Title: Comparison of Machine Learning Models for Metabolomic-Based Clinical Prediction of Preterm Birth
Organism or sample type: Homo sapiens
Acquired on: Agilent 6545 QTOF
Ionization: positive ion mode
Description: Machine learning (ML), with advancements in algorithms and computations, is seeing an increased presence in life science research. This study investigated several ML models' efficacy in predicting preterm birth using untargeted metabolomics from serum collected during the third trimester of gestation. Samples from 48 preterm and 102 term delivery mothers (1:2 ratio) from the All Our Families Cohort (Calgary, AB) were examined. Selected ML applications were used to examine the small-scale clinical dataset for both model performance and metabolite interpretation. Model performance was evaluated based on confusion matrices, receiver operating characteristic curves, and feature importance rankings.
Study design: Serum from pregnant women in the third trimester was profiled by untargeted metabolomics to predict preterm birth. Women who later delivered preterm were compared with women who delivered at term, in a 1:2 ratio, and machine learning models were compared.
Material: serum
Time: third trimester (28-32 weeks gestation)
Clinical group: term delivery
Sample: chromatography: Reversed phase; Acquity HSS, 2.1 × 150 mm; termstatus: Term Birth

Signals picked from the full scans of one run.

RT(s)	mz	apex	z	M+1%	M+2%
44	157.083	9.4e2	-	-	-
44	74.032	6.3e2	-	-	-
45	91.014	1.9e3	-	-	-
45	126.999	1.3e3	-	-	-
45	73.532	3.4e3	-	-	-
45	168.025	9.8e2	-	-	-
45	68.982	8.6e2	-	-	-
45	66.018	8.1e2	-	-	-
46	82.014	5.5e2	-	-	-
46	309.164	1.4e3	-	-	-
46	133.097	1.1e3	-	-	-
46	146.081	5.5e2	-	-	-
46	168.077	3.6e3	-	-	-
46	130.086	1.8e3	-	-	-
46	161.165	7.7e2	-	-	-
46	116.071	6.4e2	-	-	-
47	220.933	9.1e2	-	-	-
47	204.957	7.6e2	-	-	-
47	272.943	1.1e3	-	-	-
47	288.921	1.0e3	-	-	-
47	243.941	8.1e2	-	-	-
48	156.076	1.1e3	-	-	-
48	169.095	9.9e2	-	-	-
48	189.160	2.2e3	-	-	-
48	327.050	1.3e3	-	-	-
48	259.063	5.7e2	-	-	-
49	287.069	7.7e2	-	-	-
49	235.056	5.0e2	-	-	-
49	872.828	7.3e2	-	-	-
49	608.872	7.0e2	-	-	-
49	676.858	6.5e2	-	-	-
50	974.810	2.4e3	-	-	-
50	668.868	1.3e3	-	-	-
50	378.898	1.2e3	-	-	-
50	736.854	1.0e3	-	-	-
50	804.842	8.9e2	-	-	-
50	600.879	8.1e2	-	-	-
50	310.911	7.9e2	-	-	-
50	940.816	6.2e2	-	-	-
50	718.834	6.1e2	-	-	-
50	106.950	5.6e2	-	-	-
50	786.822	5.4e2	-	-	-
50	744.845	5.2e2	-	-	-
50	446.886	1.3e3	-	-	-
50	514.873	8.3e2	-	-	-
50	650.847	6.0e2	-	-	-
50	582.859	5.5e2	-	-	-
50	454.201	1.4e3	-	-	-
50	364.052	1.0e3	-	-	-
50	476.184	1.0e3	-	-	-
50	620.026	6.4e2	-	-	-
50	198.974	5.7e2	-	-	-
51	624.845	2.5e3	-	-	-
51	556.857	2.0e3	-	-	-
51	760.819	1.8e3	-	-	-
51	692.832	1.8e3	-	-	-
51	552.039	1.2e3	-	-	-
51	352.896	3.0e3	-	-	-
51	488.870	2.2e3	-	-	-
51	422.881	1.1e3	-	-	-
51	284.908	1.1e3	-	-	-
51	553.166	9.5e2	-	-	-
51	614.816	8.2e2	-	-	-
51	354.893	8.2e2	-	-	-
51	616.813	5.6e2	-	-	-
51	478.842	1.2e3	-	-	-
51	410.854	1.2e3	-	-	-
51	232.896	1.1e3	-	-	-
51	546.828	9.9e2	-	-	-
51	548.826	6.2e2	-	-	-
51	480.838	6.2e2	-	-	-
52	342.867	1.2e3	-	-	-
52	412.851	8.3e2	-	-	-
52	344.864	6.8e2	-	-	-
52	276.877	5.3e2	-	-	-
52	274.880	7.6e2	-	-	-
52	400.825	6.8e2	-	-	-
52	402.822	6.6e2	-	-	-
53	208.891	1.4e3	-	-	-
53	406.036	6.9e2	-	-	-
53	391.120	5.8e2	-	-	-
53	206.893	1.9e3	-	-	-
53	266.849	9.0e2	-	-	-
53	264.852	7.3e2	-	-	-
53	225.034	6.0e2	-	-	-
53	200.068	5.8e2	-	-	-
54	383.114	3.6e3	1	12	-
54	219.026	1.5e3	-	-	-
54	193.155	1.0e3	-	-	-
54	137.071	7.7e2	-	-	-
55	258.817	1.4e3	-	-	-
55	82.945	8.8e2	-	-	-
55	129.102	8.5e2	-	-	-
55	96.922	7.9e2	-	-	-
55	432.691	7.8e2	-	-	-
55	490.650	5.9e2	-	-	-
55	370.739	5.8e2	-	-	-
55	492.843	5.3e2	-	-	-
55	227.125	3.6e3	-	-	-
55	256.820	2.8e3	-	-	-
55	90.091	1.6e3	-	-	-
55	314.778	1.1e3	-	-	-
55	372.736	1.1e3	-	-	-
55	430.694	9.1e2	-	-	-
55	376.927	8.8e2	-	-	-
55	152.022	8.2e2	-	-	-
55	374.733	7.8e2	-	-	-
55	494.840	7.5e2	-	-	-
55	316.775	7.1e2	-	-	-
55	312.781	7.1e2	-	-	-
55	184.094	3.5e3	-	-	-
55	80.947	3.0e3	-	-	-
55	254.823	2.2e3	-	-	-
55	198.862	1.6e3	-	-	-
55	196.864	1.3e3	-	-	-
55	261.011	1.3e3	-	-	-
55	378.924	8.4e2	-	-	-
55	138.906	5.8e2	-	-	-
56	318.968	1.3e3	-	-	-
56	154.058	9.8e2	-	-	-
56	316.110	7.5e2	-	-	-
56	453.965	5.9e2	-	-	-
56	160.035	7.2e2	-	-	-
56	455.963	5.5e2	-	-	-
56	138.053	2.3e3	-	-	-
56	396.007	1.1e3	-	-	-
56	320.965	8.3e2	-	-	-
56	237.051	5.4e2	-	-	-
57	340.047	2.1e3	-	-	-
57	169.058	1.0e3	-	-	-
57	150.112	6.3e2	-	-	-
57	263.007	5.1e2	-	-	-
57	116.039	1.0e3	-	-	-
57	215.175	6.0e2	-	-	-
58	214.141	2.0e3	-	-	-
58	116.106	1.4e3	-	-	-
58	208.154	7.6e2	-	-	-
58	86.096	6.9e2	-	-	-
58	398.004	6.2e2	-	-	-
58	162.050	5.6e2	-	-	-
58	158.117	3.4e3	1	11	-
58	174.149	3.2e3	-	-	-
58	154.084	2.6e3	-	-	-
58	276.215	2.0e3	1	17	-
58	158.153	1.5e3	-	-	-
58	251.195	1.4e3	-	-	-
58	123.091	1.3e3	-	-	-
58	176.127	1.2e3	-	-	-
58	302.126	1.2e3	-	-	-
58	174.122	9.7e2	-	-	-
58	230.063	9.6e2	-	-	-
58	156.100	9.3e2	-	-	-
58	270.957	9.0e2	-	-	-
58	153.102	6.1e2	-	-	-
58	208.069	1.6e3	-	-	-
58	186.112	1.4e3	-	-	-
58	188.128	1.1e3	-	-	-
58	143.118	7.8e2	-	-	-
58	262.065	6.5e2	-	-	-
58	346.120	5.7e2	-	-	-
58	339.053	5.2e2	-	-	-
59	203.141	1.8e3	-	-	-
59	180.100	1.5e3	-	-	-
59	219.083	1.1e3	-	-	-
59	215.139	9.2e2	-	-	-
59	110.071	7.3e2	-	-	-
59	241.154	1.8e3	1	21	-
59	166.085	1.4e3	-	-	-
59	216.074	8.0e2	-	-	-
59	204.123	1.1e3	-	-	-
59	102.091	7.5e2	-	-	-
60	147.076	1.9e3	-	-	-
60	320.157	1.1e3	-	-	-
60	224.089	8.3e2	-	-	-
60	242.100	6.8e2	-	-	-
60	164.091	5.6e2	-	-	-
60	178.107	2.5e3	-	-	-
60	172.040	8.3e2	-	-	-
60	209.089	6.1e2	-	-	-
60	389.178	5.6e2	-	-	-
60	184.072	5.3e2	-	-	-
60	228.126	5.1e2	-	-	-
60	200.117	5.0e2	-	-	-
60	182.081	2.2e3	-	-	-
60	170.078	1.2e3	-	-	-
60	205.050	7.5e2	-	-	-
60	133.031	5.4e2	-	-	-
61	213.123	1.3e3	-	-	-
61	120.065	1.2e3	-	-	-
61	282.118	7.7e2	-	-	-
61	129.065	6.2e2	-	-	-
61	136.075	5.8e2	-	-	-
61	187.108	5.8e2	-	-	-
61	148.060	8.7e2	-	-	-
61	291.067	1.2e3	-	-	-
61	223.082	9.7e2	-	-	-
61	176.102	5.1e2	-	-	-
62	156.063	1.6e3	-	-	-
62	159.027	1.3e3	-	-	-
62	232.118	9.9e2	-	-	-
62	184.058	8.5e2	-	-	-
62	178.121	7.5e2	-	-	-
62	142.047	7.2e2	-	-	-
62	261.093	6.0e2	-	-	-
62	212.089	5.5e2	-	-	-
62	127.073	5.5e2	-	-	-
62	72.081	3.3e3	-	-	-
62	291.104	2.7e3	1	15	-
62	262.127	1.3e3	-	-	-
62	172.097	1.1e3	-	-	-
62	149.100	7.4e2	-	-	-
62	152.069	7.3e2	-	-	-
62	160.097	7.3e2	-	-	-
62	261.018	7.1e2	-	-	-
62	247.078	6.1e2	-	-	-
62	108.044	5.6e2	-	-	-
62	220.117	2.0e3	-	-	-
62	188.092	1.4e3	-	-	-
62	216.097	1.1e3	-	-	-
62	173.042	1.0e3	-	-	-
62	70.065	9.0e2	-	-	-
62	146.082	7.5e2	-	-	-
62	245.099	6.5e2	-	-	-
62	134.026	6.4e2	-	-	-
62	210.073	5.9e2	-	-	-
62	90.054	5.7e2	-	-	-
63	240.083	2.7e3	1	12	-
63	260.113	2.1e3	-	-	-
63	229.118	1.6e3	-	-	-
63	198.073	1.5e3	-	-	-
63	190.107	1.1e3	-	-	-
63	324.127	1.1e3	-	-	-
63	152.031	5.7e2	-	-	-
63	308.132	5.5e2	-	-	-
63	162.076	5.3e2	-	-	-
63	206.102	5.2e2	-	-	-
63	150.058	2.6e3	-	-	-
63	202.107	2.0e3	-	-	-
63	231.083	1.7e3	-	-	-
63	205.048	8.6e2	-	-	-
63	137.046	6.9e2	-	-	-
63	244.078	6.1e2	-	-	-
63	234.097	5.4e2	-	-	-
63	127.047	2.0e3	-	-	-
63	217.068	1.8e3	-	-	-
63	126.054	1.5e3	-	-	-
63	128.070	7.2e2	-	-	-
63	249.106	6.3e2	-	-	-
63	158.043	5.0e2	-	-	-
64	187.058	3.1e3	-	-	-
64	191.077	5.7e2	-	-	-
64	170.041	5.4e2	-	-	-
64	140.031	8.6e2	-	-	-
64	228.084	8.4e2	-	-	-
64	173.078	5.9e2	-	-	-
64	192.086	1.6e3	-	-	-
64	205.067	1.1e3	-	-	-
64	294.153	6.4e2	-	-	-
64	203.088	5.4e2	-	-	-
65	200.089	9.3e2	-	-	-
65	289.088	2.1e3	-	-	-
67	175.048	5.3e2	-	-	-
67	98.984	1.0e3	-	-	-
67	100.075	6.1e2	-	-	-
68	223.048	1.2e3	-	-	-
68	224.936	5.6e2	-	-	-
68	133.926	5.5e2	-	-	-
69	113.030	1.2e3	-	-	-
69	182.950	1.1e3	-	-	-
69	154.047	2.0e3	-	-	-
69	131.929	1.5e3	-	-	-
69	104.039	1.2e3	-	-	-
69	158.049	1.0e3	-	-	-
69	202.059	9.9e2	-	-	-
69	156.036	1.6e3	-	-	-
69	153.064	5.8e2	-	-	-
70	103.022	2.5e3	-	-	-
70	238.013	1.9e3	-	-	-
70	172.956	8.1e2	-	-	-
70	209.060	1.9e3	-	-	-
70	120.014	6.7e2	-	-	-
70	94.504	1.4e3	-	-	-
70	188.000	1.2e3	-	-	-
71	194.556	6.0e2	-	-	-
71	94.017	5.6e2	-	-	-
71	112.530	3.5e3	-	-	-
71	81.009	9.0e2	-	-	-
71	66.004	1.8e3	-	-	-
71	114.024	1.2e3	-	-	-
71	157.083	8.5e2	-	-	-
72	85.498	7.2e2	-	-	-
72	193.997	1.4e3	-	-	-
72	112.990	1.0e3	-	-	-
72	311.065	5.1e2	-	-	-
72	137.019	7.4e2	-	-	-
72	270.107	5.7e2	-	-	-
73	158.046	1.1e3	-	-	-
73	191.971	7.4e2	-	-	-
73	192.979	2.9e3	-	-	-
73	86.517	2.0e3	-	-	-
73	286.044	1.1e3	-	-	-
73	158.962	1.1e3	-	-	-
73	136.048	9.6e2	-	-	-
73	132.987	9.6e2	-	-	-
73	132.003	8.8e2	-	-	-
73	147.030	6.0e2	-	-	-
73	128.951	5.7e2	-	-	-
74	154.084	1.3e3	-	-	-
74	127.072	5.5e2	-	-	-
74	324.127	6.9e2	-	-	-
74	156.063	1.6e3	-	-	-
74	313.079	1.2e3	-	-	-
74	196.042	1.0e3	-	-	-
74	111.020	7.7e2	-	-	-
74	208.068	6.6e2	-	-	-
74	126.025	6.6e2	-	-	-
74	391.074	6.5e2	-	-	-
74	149.046	5.7e2	-	-	-
75	219.083	2.3e3	-	-	-
75	173.042	2.0e3	-	-	-
75	299.028	1.7e3	-	-	-
75	126.053	1.3e3	-	-	-
75	143.032	1.3e3	-	-	-
75	140.031	1.0e3	-	-	-
75	303.029	8.2e2	-	-	-
75	251.043	5.6e2	-	-	-
75	176.549	5.2e2	-	-	-
75	205.067	2.9e3	-	-	-
75	302.120	2.1e3	-	-	-
75	318.078	1.9e3	-	-	-
75	230.064	1.8e3	-	-	-
75	287.650	1.7e3	-	-	-
75	152.031	1.6e3	-	-	-
75	194.618	1.5e3	-	-	-
75	233.099	1.4e3	-	-	-
75	172.096	1.4e3	-	-	-
75	219.099	1.3e3	-	-	-
75	203.138	1.3e3	-	-	-
75	388.228	1.2e3	-	-	-
75	240.083	1.2e3	-	-	-
75	234.097	1.1e3	-	-	-
75	284.169	1.1e3	-	-	-
75	267.057	1.0e3	-	-	-
75	113.033	1.0e3	-	-	-
75	246.097	9.8e2	-	-	-
75	263.109	9.1e2	-	-	-
75	299.194	9.0e2	-	-	-
75	248.112	8.8e2	-	-	-
75	146.117	8.7e2	-	-	-
75	176.127	7.8e2	-	-	-
75	315.000	7.3e2	-	-	-
75	167.090	7.3e2	-	-	-
75	277.089	7.0e2	-	-	-
75	126.065	6.9e2	-	-	-
75	290.086	5.9e2	-	-	-
75	326.242	5.8e2	-	-	-
75	103.054	5.3e2	-	-	-
75	344.132	3.4e3	1	17	-
75	148.096	3.3e3	-	-	-
75	260.112	3.3e3	1	16	-
75	232.117	3.2e3	-	-	-
75	190.107	3.1e3	-	-	-
75	95.049	2.9e3	-	-	-
75	158.117	2.7e3	-	-	-
75	216.097	2.5e3	1	26	-
75	174.149	2.4e3	1	12	-
75	176.091	2.1e3	-	-	-
75	144.101	1.9e3	-	-	-
75	204.063	1.7e3	-	-	-
75	104.052	1.6e3	-	-	-
75	128.070	1.4e3	-	-	-
75	316.135	1.3e3	1	25	-
75	198.112	1.3e3	-	-	-
75	214.107	1.3e3	-	-	-
75	124.086	1.2e3	-	-	-
75	231.046	1.2e3	-	-	-
75	138.090	1.2e3	-	-	-
75	156.101	1.1e3	-	-	-
75	116.106	1.1e3	-	-	-
75	216.123	1.1e3	-	-	-
75	139.074	1.0e3	-	-	-
75	312.109	1.0e3	-	-	-
75	114.054	1.0e3	-	-	-
75	293.169	1.0e3	-	-	-
75	206.138	9.0e2	-	-	-
75	132.065	9.0e2	-	-	-
75	162.076	8.9e2	-	-	-
75	84.044	8.5e2	-	-	-
75	254.123	8.4e2	-	-	-
75	337.146	8.3e2	-	-	-
75	170.080	8.2e2	-	-	-
75	227.102	8.1e2	-	-	-
75	308.132	8.1e2	-	-	-
75	386.200	8.1e2	-	-	-
75	227.138	7.9e2	-	-	-
75	224.089	7.8e2	-	-	-
75	212.999	7.8e2	-	-	-
75	206.102	7.6e2	-	-	-
75	254.100	7.4e2	-	-	-
75	359.044	7.3e2	-	-	-
